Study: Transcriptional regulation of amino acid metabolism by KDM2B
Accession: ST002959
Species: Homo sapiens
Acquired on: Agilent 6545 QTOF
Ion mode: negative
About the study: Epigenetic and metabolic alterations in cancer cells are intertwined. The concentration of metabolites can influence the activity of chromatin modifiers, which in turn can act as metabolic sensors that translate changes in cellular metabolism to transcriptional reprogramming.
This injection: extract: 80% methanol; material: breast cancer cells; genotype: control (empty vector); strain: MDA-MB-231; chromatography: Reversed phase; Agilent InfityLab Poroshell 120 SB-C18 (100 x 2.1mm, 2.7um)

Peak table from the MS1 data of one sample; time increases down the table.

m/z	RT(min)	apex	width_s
311.159	7.16	5.3e4	4
719.345	7.18	5.4e4	4
158.011	7.19	5.6e4	11
364.152	7.21	1.0e5	4
348.069	7.21	5.8e4	8
463.221	7.22	3.7e4	4
120.044	7.22	3.7e4	25
659.254	7.23	4.6e4	4
252.088	7.25	2.1e5	4
239.075	7.25	5.0e4	20
585.220	7.25	1.6e5	4
188.022	7.25	4.9e4	183
327.102	7.25	3.6e4	4
321.109	7.26	5.0e4	3
241.119	7.29	3.6e5	4
339.102	7.29	6.8e4	4
131.070	7.30	2.7e5	7
365.136	7.31	8.0e4	4
135.044	7.31	4.3e4	5
158.081	7.31	1.3e5	4
399.272	7.31	4.8e4	4
239.059	7.32	1.2e5	4
716.312	7.32	4.6e4	5
277.156	7.33	1.1e5	4
317.124	7.33	8.2e4	25
323.070	7.33	5.6e4	5
300.193	7.33	4.8e4	3
247.028	7.33	3.8e4	9
344.183	7.34	4.0e4	4
271.119	7.34	3.8e4	28
164.926	7.38	1.0e5	69
264.037	7.38	4.7e4	175
605.262	7.39	4.8e4	4
273.017	7.42	1.4e5	53
316.187	7.43	9.1e4	4
287.114	7.43	6.8e4	34
289.011	7.44	4.0e4	3
176.935	7.44	1.1e5	25
239.092	7.44	4.5e4	20
247.028	7.45	3.6e4	4
